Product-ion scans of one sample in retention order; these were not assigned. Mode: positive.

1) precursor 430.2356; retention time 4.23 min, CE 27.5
strong (>30%): 311.295 389.209
medium (5-30%): 80.949 90.977 97.008 158.964 226.952

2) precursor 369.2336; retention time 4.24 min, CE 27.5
strong (>30%): 164.921 232.908 327.079 351.223
medium (5-30%): 57.071 58.074 238.095 239.098 294.157 295.161 313.172 324.327 354.215 369.235

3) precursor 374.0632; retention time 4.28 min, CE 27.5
strong (>30%): 66.003 66.005 97.007 98.985 177.091 245.118 301.180
medium (5-30%): 57.071 90.977 91.058 121.029 174.993 231.841 361.237

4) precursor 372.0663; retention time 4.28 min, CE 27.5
strong (>30%): 90.977 91.058 97.006 98.985 133.105 174.993 327.079
medium (5-30%): 56.052 56.071 73.048 82.946 92.057 92.121 247.909

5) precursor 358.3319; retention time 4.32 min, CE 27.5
strong (>30%): 65.881 91.055 164.921 215.083 222.879
medium (5-30%): 96.922 97.006 149.024 159.021 205.087 232.908 271.146 275.141 331.204

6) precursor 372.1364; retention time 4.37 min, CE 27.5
strong (>30%): 90.977 91.058 97.008 98.985 107.967 174.993 286.010 327.078
medium (5-30%): 82.946 102.933 114.074 133.104 158.965 159.042

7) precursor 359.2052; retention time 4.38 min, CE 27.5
strong (>30%): 164.921 222.880
medium (5-30%): 96.922 97.008 232.909
weak (<5%): 91.055

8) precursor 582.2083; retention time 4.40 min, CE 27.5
strong (>30%): 51.995 97.007 120.981 133.882 154.865 189.780 355.070 379.218 395.854 454.045

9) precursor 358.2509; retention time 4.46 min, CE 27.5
strong (>30%): 91.055 149.024 164.921 222.879
medium (5-30%): 57.071 96.922 97.007 159.021 209.082 215.084 222.273 232.909 238.818 275.141

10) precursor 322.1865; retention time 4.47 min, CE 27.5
strong (>30%): 89.060 97.009 111.044 115.076 151.097 157.050 181.789 187.097 210.960 312.953

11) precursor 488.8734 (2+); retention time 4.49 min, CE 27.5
strong (>30%): 80.949 90.977 158.964 216.923 226.952
medium (5-30%): 97.006 97.009

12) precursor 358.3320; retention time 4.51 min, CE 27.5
strong (>30%): 91.055 149.024 164.921 222.880
medium (5-30%): 96.922 97.007 159.021 215.084 232.909 271.147 275.141
weak (<5%): 80.949 145.958 290.868

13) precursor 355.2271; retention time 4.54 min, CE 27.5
strong (>30%): 355.227
medium (5-30%): 82.946 90.977 299.165
weak (<5%): 57.071 73.047 80.949 91.058 97.005 97.008 103.076 158.964 218.920 285.011

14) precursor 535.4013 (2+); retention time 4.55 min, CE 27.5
strong (>30%): 89.060 133.086 177.112
medium (5-30%): 85.102 87.045 97.007 105.070 107.071 114.782 141.477 149.117 221.138 757.757 929.733

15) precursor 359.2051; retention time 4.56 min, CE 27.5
strong (>30%): 164.921 222.880
medium (5-30%): 91.055 96.922 97.006 97.009 232.908
weak (<5%): 80.949

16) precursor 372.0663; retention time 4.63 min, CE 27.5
strong (>30%): 82.946 90.977 91.058 97.009 98.985 174.993 327.078
medium (5-30%): 94.982 117.879 187.183 198.022 251.001 352.654 356.073

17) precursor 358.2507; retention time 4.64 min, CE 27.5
strong (>30%): 91.055 149.024 164.921 215.083 222.880
medium (5-30%): 50.055 96.922 97.008 159.022 232.909 271.146 275.141 290.867 300.269

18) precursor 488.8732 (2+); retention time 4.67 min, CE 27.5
strong (>30%): 80.949 90.977 158.964 216.923 226.952
medium (5-30%): 97.008
weak (<5%): 224.877 387.252

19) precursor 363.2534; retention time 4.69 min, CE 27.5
strong (>30%): 90.977 158.964
medium (5-30%): 57.071 97.008 149.024 226.952 251.047
weak (<5%): 89.060 164.921

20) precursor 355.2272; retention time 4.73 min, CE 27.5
strong (>30%): 355.227
medium (5-30%): 82.946 90.977 158.965
weak (<5%): 80.949 91.058 92.003 97.006 97.009 164.921 218.920 243.283 285.011 299.164

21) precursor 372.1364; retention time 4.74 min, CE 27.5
strong (>30%): 90.977 91.058 97.008 98.985 174.993 251.001 327.078
medium (5-30%): 71.086 82.945 107.967 129.055 129.155 140.888 316.700

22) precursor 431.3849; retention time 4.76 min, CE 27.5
strong (>30%): 90.977 158.964 226.952
medium (5-30%): 65.896 65.898 97.008 312.298
weak (<5%): 80.949 95.086

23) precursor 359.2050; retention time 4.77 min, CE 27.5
strong (>30%): 164.921 222.880
medium (5-30%): 91.055 96.922 97.009 232.908

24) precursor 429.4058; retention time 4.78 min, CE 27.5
strong (>30%): 97.008 338.343
medium (5-30%): 80.949 82.946 234.070 303.305 317.137 319.005 321.317 334.341 344.664 344.849 359.029 388.803

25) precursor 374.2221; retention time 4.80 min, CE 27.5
strong (>30%): 374.222
medium (5-30%): 66.086 98.985 306.852
weak (<5%): 66.088 82.892 97.009 164.921 174.992 176.990 204.763 213.186 220.935 301.180

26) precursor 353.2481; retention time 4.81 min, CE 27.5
strong (>30%): 57.071 80.949 90.977 297.185 338.220
medium (5-30%): 66.050 97.008 158.964 216.923 241.123 353.244
weak (<5%): 164.921

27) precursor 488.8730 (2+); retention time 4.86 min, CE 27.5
strong (>30%): 80.949 90.977 158.964 216.923 226.952
medium (5-30%): 97.006
weak (<5%): 97.009

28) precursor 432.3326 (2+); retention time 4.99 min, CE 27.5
strong (>30%): 66.410 90.977 97.007 99.081 133.086 158.965 164.921 226.952 227.955 271.191 299.223 306.852
medium (5-30%): 66.408 82.946

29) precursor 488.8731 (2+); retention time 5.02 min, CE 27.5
strong (>30%): 80.949 90.977 158.964 216.923 226.952
medium (5-30%): 97.007 299.259 453.358
weak (<5%): 198.957 229.143

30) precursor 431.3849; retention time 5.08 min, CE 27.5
strong (>30%): 90.977 158.964 226.952
medium (5-30%): 97.006
weak (<5%): 97.009

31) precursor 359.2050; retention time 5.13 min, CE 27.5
strong (>30%): 164.921 222.880
medium (5-30%): 80.949 91.055 96.923 97.006 97.009 232.908
weak (<5%): 92.058

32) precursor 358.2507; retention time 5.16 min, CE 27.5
strong (>30%): 65.897 91.055 149.024 164.921 215.083 222.879
medium (5-30%): 57.071 97.005 97.008 159.021 228.964 232.909 248.007 275.142

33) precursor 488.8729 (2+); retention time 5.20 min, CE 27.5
strong (>30%): 80.949 90.977 158.964 216.923 226.952
medium (5-30%): 97.007

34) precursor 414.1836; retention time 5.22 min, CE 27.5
strong (>30%): 189.016 301.141 302.145
medium (5-30%): 80.949 90.977 97.006 97.009 171.006 172.009 190.019 327.079
weak (<5%): 102.128 369.127

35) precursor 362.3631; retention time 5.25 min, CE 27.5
strong (>30%): 90.977 158.964
medium (5-30%): 80.949 129.019 226.952
weak (<5%): 59.050 97.007 164.921

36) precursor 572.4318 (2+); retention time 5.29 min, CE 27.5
strong (>30%): 232.908 300.896 397.238 453.301 509.364
medium (5-30%): 89.060 97.009 133.086 164.920 242.926 309.186 341.175 365.248 368.883

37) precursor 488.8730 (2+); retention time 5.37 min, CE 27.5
strong (>30%): 80.949 90.977 158.964 216.923 226.952
medium (5-30%): 97.006 148.935 198.957 239.165

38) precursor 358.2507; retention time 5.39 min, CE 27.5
strong (>30%): 91.055 149.024 164.921 215.083 222.880
medium (5-30%): 96.922 97.006 125.980 159.021 165.886 232.908 271.146 275.141 289.931

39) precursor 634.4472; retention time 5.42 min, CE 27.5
strong (>30%): 226.952 543.384 571.379
medium (5-30%): 90.977 97.007 158.964 233.154 459.255 473.306 515.317

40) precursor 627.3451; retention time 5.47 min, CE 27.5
strong (>30%): 97.005 97.009 158.964 218.920 226.952 627.345
medium (5-30%): 90.977 109.004 138.881

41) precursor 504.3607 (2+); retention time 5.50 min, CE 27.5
strong (>30%): 164.921 232.908 300.896 347.178 403.240
medium (5-30%): 89.060 96.922 97.008 133.086 232.897 407.235 459.306 463.298 504.354

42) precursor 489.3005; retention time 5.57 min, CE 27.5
strong (>30%): 489.301
medium (5-30%): 65.971 80.949 90.977 158.964 216.923 226.952 363.172
weak (<5%): 65.973 97.006 97.009 294.035 307.110 352.136

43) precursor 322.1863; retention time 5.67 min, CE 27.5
strong (>30%): 57.034 59.892 77.051 89.060 97.006 97.009 114.140 151.097 187.097 234.783 299.062

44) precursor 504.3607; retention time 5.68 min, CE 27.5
strong (>30%): 232.908 347.178 403.240
medium (5-30%): 164.921 291.115 300.896 407.235 459.303 463.298
weak (<5%): 96.923

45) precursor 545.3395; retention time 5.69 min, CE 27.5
strong (>30%): 307.110 363.173
medium (5-30%): 65.937 65.939 251.047 367.168 419.236 423.231 433.215 479.293 489.277

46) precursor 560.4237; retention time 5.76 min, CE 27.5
strong (>30%): 102.128
medium (5-30%): 97.009 220.935
weak (<5%): 288.923

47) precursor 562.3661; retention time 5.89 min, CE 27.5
strong (>30%): 232.908 290.868 300.896 363.172 419.235
medium (5-30%): 97.007 102.128 164.921 222.879 307.110 358.855 423.230 479.294 489.277

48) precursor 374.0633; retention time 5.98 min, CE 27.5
strong (>30%): 97.008 98.985 130.058 174.993 213.185 252.998
medium (5-30%): 64.006 90.977 101.060 108.086

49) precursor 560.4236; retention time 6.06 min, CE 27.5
strong (>30%): 102.128
medium (5-30%): 97.009 288.923
weak (<5%): 306.852

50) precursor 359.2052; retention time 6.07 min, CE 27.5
strong (>30%): 164.921 222.880
medium (5-30%): 80.949 91.055 96.922 97.006 97.009 232.909 341.212
weak (<5%): 149.024

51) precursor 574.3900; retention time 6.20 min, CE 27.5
strong (>30%): 97.006 473.269
medium (5-30%): 92.116 128.954 169.905 183.823 201.033 201.956 306.851 311.225

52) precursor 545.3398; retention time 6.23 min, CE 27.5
strong (>30%): 307.110 363.173
medium (5-30%): 97.008 251.047 367.168 419.236 423.231 433.215 479.293 489.277
weak (<5%): 57.071

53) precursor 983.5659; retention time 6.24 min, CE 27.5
strong (>30%): 983.558
medium (5-30%): 90.977 97.009 226.952
weak (<5%): 70.898 80.948 97.006 99.979 153.936 158.964 166.172 235.246 239.125

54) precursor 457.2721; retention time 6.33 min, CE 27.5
strong (>30%): 66.000 66.002 97.008 457.277
medium (5-30%): 90.977 96.967 126.062 190.203 251.144 281.847 299.739

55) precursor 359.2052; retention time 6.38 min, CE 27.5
strong (>30%): 164.921 222.879
medium (5-30%): 80.949 96.922 97.005 97.009 232.909
weak (<5%): 73.029 91.055 107.967

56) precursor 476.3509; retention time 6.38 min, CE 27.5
strong (>30%): 347.178 476.353
medium (5-30%): 291.115 403.240 407.235 463.298
weak (<5%): 351.173

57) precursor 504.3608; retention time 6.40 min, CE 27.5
strong (>30%): 232.908 347.178 403.240 407.236
medium (5-30%): 97.008 164.921 291.115 300.896 459.304 463.299

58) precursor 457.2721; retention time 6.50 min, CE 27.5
strong (>30%): 97.008 457.277
medium (5-30%): 80.949 90.977 147.999 164.921 193.190 221.258 228.119 262.870 288.829 383.675 386.221 425.039

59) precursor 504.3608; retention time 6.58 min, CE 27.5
strong (>30%): 364.176 391.204 392.207
medium (5-30%): 57.071 232.908 307.110 308.113 335.141 336.145 347.178 363.173 424.234 448.270 452.266

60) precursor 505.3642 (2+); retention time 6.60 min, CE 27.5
strong (>30%): 392.207 393.210 449.273
medium (5-30%): 216.923 232.908 300.896 308.113 347.178 348.182 364.176 365.179 391.205 404.244 448.271

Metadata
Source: Homo sapiens
MS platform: Thermo Q Exactive Orbitrap
Study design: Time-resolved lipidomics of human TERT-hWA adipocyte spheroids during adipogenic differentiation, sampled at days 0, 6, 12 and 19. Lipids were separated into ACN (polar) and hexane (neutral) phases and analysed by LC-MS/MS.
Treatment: adipogenic differentiation cocktail
Method: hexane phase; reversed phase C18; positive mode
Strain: TERT-hWA
Time: day 6
Material: Adipocyte spheroids
Extract: hexane phase
Project: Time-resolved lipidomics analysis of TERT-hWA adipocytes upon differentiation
